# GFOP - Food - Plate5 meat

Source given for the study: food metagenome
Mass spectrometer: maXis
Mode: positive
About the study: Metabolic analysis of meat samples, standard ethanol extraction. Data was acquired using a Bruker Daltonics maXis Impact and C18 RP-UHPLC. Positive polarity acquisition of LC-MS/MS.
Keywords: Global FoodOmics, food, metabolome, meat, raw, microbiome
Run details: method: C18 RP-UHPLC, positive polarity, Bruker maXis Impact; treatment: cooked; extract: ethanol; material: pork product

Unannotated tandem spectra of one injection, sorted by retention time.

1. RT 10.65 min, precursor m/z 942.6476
strong (>30%): 171.143 227.207
medium (5-30%): 172.148 183.180 199.174 228.210 255.240 942.642
weak (<5%): 856.562

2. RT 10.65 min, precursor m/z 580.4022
strong (>30%): 578.388 578.888 580.404
medium (5-30%): 227.209 282.291
weak (<5%): 283.267

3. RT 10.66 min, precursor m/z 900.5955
strong (>30%): 227.206 900.595
medium (5-30%): 171.142 199.175 228.210
weak (<5%): 133.089 898.119 898.617

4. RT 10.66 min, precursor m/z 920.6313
strong (>30%): 171.142 227.207
medium (5-30%): 199.174 228.210 255.239 920.629
weak (<5%): 133.090 172.146 834.555

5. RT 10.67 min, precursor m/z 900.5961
strong (>30%): 227.207 900.595
medium (5-30%): 171.143 199.174 228.210
weak (<5%): 172.145 183.178 898.118 898.616

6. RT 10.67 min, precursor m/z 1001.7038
strong (>30%): 922.610 923.110 1001.703
medium (5-30%): 227.205 255.238 923.616 924.111
weak (<5%): 171.143 228.210 256.243 283.271 997.744

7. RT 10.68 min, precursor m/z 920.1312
strong (>30%): 171.143 227.207
medium (5-30%): 133.090 172.146 199.175 228.211 255.238 834.558 920.133
weak (<5%): 183.180 835.059

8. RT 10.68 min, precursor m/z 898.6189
strong (>30%): 171.143 227.207
medium (5-30%): 133.090 199.174 228.210 255.239 898.622
weak (<5%): 172.146 183.179 895.599

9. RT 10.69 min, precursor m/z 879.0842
strong (>30%): 227.207 879.084
medium (5-30%): 171.142 228.211 305.989
weak (<5%): 133.088 172.146 199.176 876.602

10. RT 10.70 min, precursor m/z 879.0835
strong (>30%): 227.207 879.083
medium (5-30%): 171.142 228.209 305.990
weak (<5%): 183.178 199.174 255.239 876.103 876.604

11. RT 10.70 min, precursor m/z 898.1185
strong (>30%): 171.143 227.207
medium (5-30%): 183.180 199.175 228.209 255.237 898.116
weak (<5%): 133.090 172.147 895.609 896.143

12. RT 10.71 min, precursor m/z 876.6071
strong (>30%): 171.143 227.207
medium (5-30%): 183.180 199.175 228.210 305.989 873.091 873.625 874.130 874.634 876.602
weak (<5%): 133.090 791.029

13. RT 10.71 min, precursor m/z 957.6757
strong (>30%): 878.581 879.083 957.676
medium (5-30%): 227.207 879.583 880.086
weak (<5%): 171.143 228.209 255.240

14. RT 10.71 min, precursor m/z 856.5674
strong (>30%): 227.207 856.567
medium (5-30%): 171.143 199.174 228.211
weak (<5%): 255.241 284.006 854.088 854.573

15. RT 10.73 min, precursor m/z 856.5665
strong (>30%): 856.567
medium (5-30%): 171.143 227.207
weak (<5%): 133.089 172.145 183.178 199.174 228.210 255.237 854.090 854.590

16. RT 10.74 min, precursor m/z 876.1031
strong (>30%): 171.143 227.207
medium (5-30%): 183.180 199.175 228.209 873.627 874.130 876.104
weak (<5%): 133.090 172.147 255.236

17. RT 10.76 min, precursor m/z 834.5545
strong (>30%): 834.554
medium (5-30%): 171.143 184.078 227.207
weak (<5%): 133.090 183.179 199.176 228.210 255.240 832.077 832.563

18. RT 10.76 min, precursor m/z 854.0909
strong (>30%): 171.142 227.207
medium (5-30%): 172.144 183.179 199.174 228.211 255.238
weak (<5%): 133.089 769.011 851.557 854.091

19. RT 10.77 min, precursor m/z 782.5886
strong (>30%): 146.986 184.078 782.590
medium (5-30%): 577.538 599.519 600.523 723.513 724.518
weak (<5%): 86.100 227.206 578.543 726.141

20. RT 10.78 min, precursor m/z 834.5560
strong (>30%): 834.554
medium (5-30%): 171.143 184.078 227.207
weak (<5%): 172.146 183.178 199.174 228.211 255.238

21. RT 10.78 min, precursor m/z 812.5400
strong (>30%): 812.540
medium (5-30%): 171.143 184.078 227.207
weak (<5%): 146.987 172.147 183.179 185.079 199.174 228.209 255.241 264.276 809.534 809.616 810.558 810.614

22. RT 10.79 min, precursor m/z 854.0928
strong (>30%): 171.142 227.207
medium (5-30%): 133.089 199.175 228.210 255.238 768.514 769.012 851.562
weak (<5%): 127.115 183.180 782.585

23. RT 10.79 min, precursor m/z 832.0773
strong (>30%): 171.143 227.207
medium (5-30%): 183.181 184.078 199.176 228.210 255.238 747.001 779.175
weak (<5%): 127.116 829.054

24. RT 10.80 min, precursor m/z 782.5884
strong (>30%): 146.986 184.078 782.588
medium (5-30%): 227.207 577.537 578.540 599.519 600.521 723.513 724.518 779.513
weak (<5%): 726.473 779.171

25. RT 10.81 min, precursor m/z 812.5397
strong (>30%): 812.541
medium (5-30%): 171.143 184.078 227.207
weak (<5%): 146.989 183.180 185.080 199.174 228.210 255.238 264.276 629.569 810.605

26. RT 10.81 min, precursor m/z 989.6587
strong (>30%): 989.658
medium (5-30%): 227.207 255.239 283.270 311.303 312.306 902.105
weak (<5%): 89.062 133.090 177.117 228.211 256.243 284.273 331.191 419.239 437.247 481.275 525.307 569.334 901.602 902.605 903.109 903.612 979.167 979.676 986.164 987.180 987.681

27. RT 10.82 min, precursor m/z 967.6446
strong (>30%): 967.644
medium (5-30%): 227.206 255.238 283.272 311.304
weak (<5%): 89.063 133.090 177.118 228.210 256.240 284.275 312.307 349.196 437.248 481.275 569.331 613.351 879.588 880.091 880.594 881.096 910.246 956.652 957.157 965.165 965.661

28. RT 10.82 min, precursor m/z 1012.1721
strong (>30%): 1012.173
medium (5-30%): 227.207 255.240 283.271 311.303 312.308 924.115 924.620 925.122 1009.701
weak (<5%): 89.063 133.091 177.115 183.180 228.210 256.243 267.272 284.274 309.289 437.245 481.271 525.301 569.329 613.352 923.611 925.610 926.121 932.100 946.134 954.266 990.168 1000.683 1001.179 1009.186 1010.187 1010.664

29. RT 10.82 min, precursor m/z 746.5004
strong (>30%): 184.078 746.500
medium (5-30%): 185.082 227.205 283.270 744.611

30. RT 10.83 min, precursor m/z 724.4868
strong (>30%): 724.487
medium (5-30%): 227.207 255.240 283.272 337.283
weak (<5%): 109.105 184.076 228.210 256.242 263.239 284.275 307.307 339.300 363.301 392.302 587.545 667.440 667.777 668.108 720.805 722.006 722.509 722.804

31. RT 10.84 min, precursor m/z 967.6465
strong (>30%): 967.645
medium (5-30%): 227.208 255.239 283.272 311.304 965.670
weak (<5%): 89.062 133.091 177.118 228.211 256.245 284.277 312.306 437.245 481.277 525.300 569.329 879.590 880.091 880.593 881.100 956.655 957.160 965.169

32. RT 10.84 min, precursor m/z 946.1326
strong (>30%): 946.133
medium (5-30%): 227.207 255.239 283.271 311.304
weak (<5%): 89.063 133.090 177.117 228.209 256.244 284.275 312.306 393.222 437.254 525.305 569.334 782.595 858.083 858.583 934.637 943.151 943.648 944.127 944.614

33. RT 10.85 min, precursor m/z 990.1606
strong (>30%): 990.161
medium (5-30%): 227.207 255.240 283.271 311.303 312.306 902.106 902.606
weak (<5%): 89.063 133.090 177.117 228.210 256.245 284.273 481.271 525.301 569.332 613.359 901.602 903.104 903.605 923.602 924.122 946.132 967.646 978.670 979.169 979.663 987.178 987.679 988.173

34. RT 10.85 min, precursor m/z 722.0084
strong (>30%): 227.207 255.239 283.273 284.275 720.138 720.471
medium (5-30%): 85.103 184.089 199.176 228.209 283.234 309.286 337.274 363.302 667.431 667.766 668.101 719.505 722.015

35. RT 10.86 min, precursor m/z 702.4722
strong (>30%): 702.471
medium (5-30%): 227.207 255.238 283.272
weak (<5%): 184.079 228.210 256.243 284.274 699.007 699.488 699.995 700.490

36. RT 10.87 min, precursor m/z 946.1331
strong (>30%): 946.132
medium (5-30%): 227.207 255.238 283.271 311.303
weak (<5%): 89.062 133.090 177.118 183.179 228.210 256.242 284.275 312.305 393.219 437.250 481.276 525.304 569.332 782.590 858.080 858.576 859.087 923.607 935.136 943.152 943.652 944.145

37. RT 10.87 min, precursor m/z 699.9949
strong (>30%): 227.207 255.240 283.270
medium (5-30%): 228.209 256.242 284.273 697.126 698.475 699.989
weak (<5%): 199.173 697.465

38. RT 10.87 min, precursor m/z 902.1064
strong (>30%): 902.106
medium (5-30%): 227.207 255.239 283.271 311.303
weak (<5%): 89.062 133.090 177.117 228.208 256.244 261.140 284.275 312.305 313.306 481.269 525.303 569.323 890.615 899.131 899.629 900.127 900.594

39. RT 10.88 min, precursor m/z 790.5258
strong (>30%): 184.079 790.527
medium (5-30%): 171.143 185.082 227.208 787.628

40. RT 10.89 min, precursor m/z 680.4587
strong (>30%): 680.459
medium (5-30%): 227.207 255.239 283.271
weak (<5%): 228.211 256.243 284.274 678.484
